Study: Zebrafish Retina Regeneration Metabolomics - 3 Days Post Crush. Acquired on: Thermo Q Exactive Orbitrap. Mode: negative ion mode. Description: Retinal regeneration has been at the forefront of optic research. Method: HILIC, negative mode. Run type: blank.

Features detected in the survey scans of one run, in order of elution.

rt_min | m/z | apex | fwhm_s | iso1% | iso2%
13.46 | 411.113 | 3.5e4 | 8 | - | -
13.46 | 225.062 | 3.1e4 | 8 | - | -
13.46 | 390.295 | 2.7e4 | 13 | - | -
13.48 | 164.839 | 6.5e4 | 4 | - | -
13.48 | 108.019 | 3.7e4 | 17 | - | -
13.48 | 168.836 | 3.6e4 | 10 | - | -
13.50 | 117.932 | 8.8e4 | 16 | - | -
13.50 | 116.938 | 5.4e4 | 54 | - | -
13.50 | 166.993 | 5.1e4 | 112 | - | -
13.50 | 161.935 | 4.2e4 | 40 | - | -
13.50 | 195.087 | 4.0e4 | 14 | - | -
13.50 | 228.205 | 3.8e4 | 26 | - | -
13.50 | 124.003 | 3.5e4 | 46 | - | -
13.50 | 220.147 | 3.5e4 | 23 | - | -
13.50 | 139.998 | 3.3e4 | 8 | - | -
13.50 | 319.232 | 3.2e4 | 7 | - | -
13.52 | 135.018 | 4.4e4 | 29 | - | -
13.53 | 134.080 | 3.5e4 | 29 | - | -
13.55 | 175.087 | 3.8e4 | 8 | - | -
13.55 | 203.033 | 3.2e4 | 7 | - | -
13.57 | 213.150 | 4.9e4 | 8 | - | -
13.57 | 185.932 | 3.8e4 | 9 | - | -
13.57 | 141.923 | 3.3e4 | 21 | - | -
13.59 | 141.020 | 6.3e4 | 25 | - | -
13.59 | 191.858 | 4.0e4 | 35 | - | -
13.59 | 119.975 | 2.8e4 | 9 | - | -
13.60 | 205.135 | 4.3e4 | 32 | - | -
13.60 | 168.890 | 4.1e4 | 36 | - | -
13.60 | 530.467 | 3.6e4 | 18 | - | -
13.60 | 293.892 | 3.1e4 | 4 | - | -
13.60 | 158.949 | 3.1e4 | 6 | - | -
13.60 | 177.913 | 3.0e4 | 8 | - | -
13.62 | 158.948 | 4.6e4 | 38 | - | -
13.62 | 226.109 | 3.5e4 | 14 | - | -
13.62 | 227.093 | 3.1e4 | 10 | - | -
13.64 | 221.122 | 4.0e4 | 29 | - | -
13.64 | 264.161 | 3.8e4 | 9 | - | -
13.65 | 163.949 | 4.4e4 | 16 | - | -
13.65 | 207.946 | 3.5e4 | 18 | - | -
13.65 | 125.035 | 3.4e4 | 23 | - | -
13.67 | 239.068 | 4.7e4 | 37 | - | -
13.67 | 163.911 | 4.4e4 | 72 | - | -
13.67 | 257.820 | 4.2e4 | 39 | - | -
13.67 | 244.917 | 3.7e4 | 9 | - | -
13.67 | 160.954 | 3.1e4 | 16 | - | -
13.67 | 97.977 | 3.0e4 | 10 | - | -
13.69 | 96.959 | 1.8e5 | 5 | - | -
13.69 | 158.917 | 3.5e4 | 8 | - | -
13.71 | 429.052 | 3.9e4 | 34 | - | -
13.71 | 113.035 | 3.5e4 | 54 | - | -
13.71 | 97.930 | 3.4e4 | 17 | - | -
13.72 | 164.839 | 7.1e4 | 16 | - | -
13.72 | 161.942 | 6.2e4 | 24 | - | -
13.74 | 183.102 | 3.6e4 | 49 | - | -
13.74 | 221.182 | 3.1e4 | 14 | - | -
13.76 | 136.016 | 4.2e4 | 68 | - | -
13.76 | 98.948 | 3.5e4 | 24 | - | -
13.76 | 103.003 | 3.4e4 | 5 | - | -
13.76 | 172.106 | 3.1e4 | 5 | - | -
13.78 | 138.875 | 6.5e4 | 91 | - | -
13.78 | 147.004 | 4.5e4 | 105 | - | -
13.79 | 187.134 | 4.1e4 | 51 | - | -
13.79 | 107.035 | 3.4e4 | 14 | - | -
13.79 | 170.082 | 3.2e4 | 27 | - | -
13.79 | 299.858 | 3.1e4 | 8 | - | -
13.79 | 247.171 | 2.7e4 | 7 | - | -
13.81 | 184.937 | 3.7e4 | 53 | - | -
13.81 | 158.956 | 3.3e4 | 12 | - | -
13.83 | 143.964 | 4.5e4 | 82 | - | -
13.83 | 194.111 | 4.4e4 | 24 | - | -
13.83 | 110.024 | 4.0e4 | 17 | - | -
13.83 | 130.040 | 3.8e4 | 13 | - | -
13.83 | 191.007 | 3.2e4 | 28 | - | -
13.83 | 217.108 | 2.7e4 | 7 | - | -
13.83 | 192.078 | 2.7e4 | 8 | - | -
13.85 | 146.053 | 4.2e4 | 9 | - | -
13.85 | 225.062 | 4.0e4 | 6 | - | -
13.85 | 394.282 | 3.9e4 | 40 | - | -
13.85 | 206.155 | 3.4e4 | 26 | - | -
13.85 | 177.913 | 3.4e4 | 9 | - | -
13.85 | 88.003 | 3.1e4 | 18 | - | -
13.86 | 255.823 | 4.8e4 | 70 | - | -
13.86 | 134.035 | 4.7e4 | 30 | - | -
13.86 | 158.960 | 4.1e4 | 35 | - | -
13.86 | 195.087 | 3.4e4 | 9 | - | -
13.88 | 158.918 | 4.5e4 | 13 | - | -
13.88 | 174.954 | 4.5e4 | 51 | - | -
13.88 | 176.127 | 3.9e4 | 10 | - | -
13.88 | 99.044 | 3.8e4 | 74 | - | -
13.88 | 226.109 | 3.5e4 | 22 | - | -
13.88 | 97.977 | 3.5e4 | 9 | - | -
13.88 | 137.986 | 3.4e4 | 14 | - | -
13.88 | 145.076 | 3.1e4 | 28 | - | -
13.88 | 163.040 | 2.7e4 | 7 | - | -
13.90 | 202.903 | 4.0e4 | 14 | - | -
13.90 | 104.024 | 3.9e4 | 39 | - | -
13.90 | 374.896 | 3.5e4 | 9 | - | -
13.90 | 205.160 | 2.8e4 | 9 | - | -
13.93 | 121.039 | 4.8e4 | 21 | - | -
13.93 | 461.016 | 3.6e4 | 29 | - | -
